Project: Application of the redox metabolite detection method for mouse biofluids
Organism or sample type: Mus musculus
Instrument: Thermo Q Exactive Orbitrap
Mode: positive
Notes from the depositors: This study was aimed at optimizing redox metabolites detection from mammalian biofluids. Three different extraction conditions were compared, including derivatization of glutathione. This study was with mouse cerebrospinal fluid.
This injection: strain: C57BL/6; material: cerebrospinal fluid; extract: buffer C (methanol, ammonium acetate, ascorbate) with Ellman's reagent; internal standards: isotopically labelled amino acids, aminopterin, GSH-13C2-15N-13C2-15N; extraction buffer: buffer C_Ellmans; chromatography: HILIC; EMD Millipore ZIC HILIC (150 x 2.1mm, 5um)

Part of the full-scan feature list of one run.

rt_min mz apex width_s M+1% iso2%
0.57 296.243 2.8e4 44 - -
0.57 333.299 2.5e4 20 - -
0.59 149.013 6.7e4 39 - -
0.59 312.228 3.1e4 26 - -
0.59 411.178 2.9e4 27 - -
0.59 926.813 2.8e4 39 - -
0.59 121.040 2.8e4 30 - -
0.59 464.144 2.8e4 18 - -
0.59 127.075 2.3e4 36 - -
0.59 109.101 2.2e4 12 - -
0.62 74.114 9.6e4 69 - -
0.62 370.431 3.7e4 84 - -
0.62 839.786 3.0e4 42 - -
0.62 853.800 2.8e4 11 - -
0.62 183.102 2.6e4 32 - -
0.64 151.012 3.5e4 45 - -
0.64 126.055 3.3e4 14 - -
0.64 136.076 2.7e4 8 - -
0.64 337.143 2.6e4 14 - -
0.67 890.814 4.0e4 99 - -
0.69 74.081 5.8e4 12 - -
0.69 158.190 3.3e4 81 - -
0.69 306.300 2.7e4 15 - -
0.69 139.075 2.7e4 20 - -
0.69 191.128 2.6e4 11 - -
0.69 223.063 2.6e4 32 - -
0.69 150.128 2.6e4 20 - -
0.69 738.658 2.6e4 41 - -
0.69 131.085 2.5e4 20 - -
0.69 250.892 2.4e4 11 - -
0.69 198.001 2.2e4 9 - -
0.72 892.829 3.3e4 32 - -
0.74 510.311 4.0e4 65 - -
0.74 658.508 2.9e4 24 - -
0.74 370.147 2.5e4 15 - -
0.74 221.074 2.3e4 24 - -
0.74 198.112 2.0e4 8 - -
0.74 406.389 2.0e4 14 - -
0.77 410.186 3.4e4 44 - -
0.82 898.782 2.6e4 29 - -
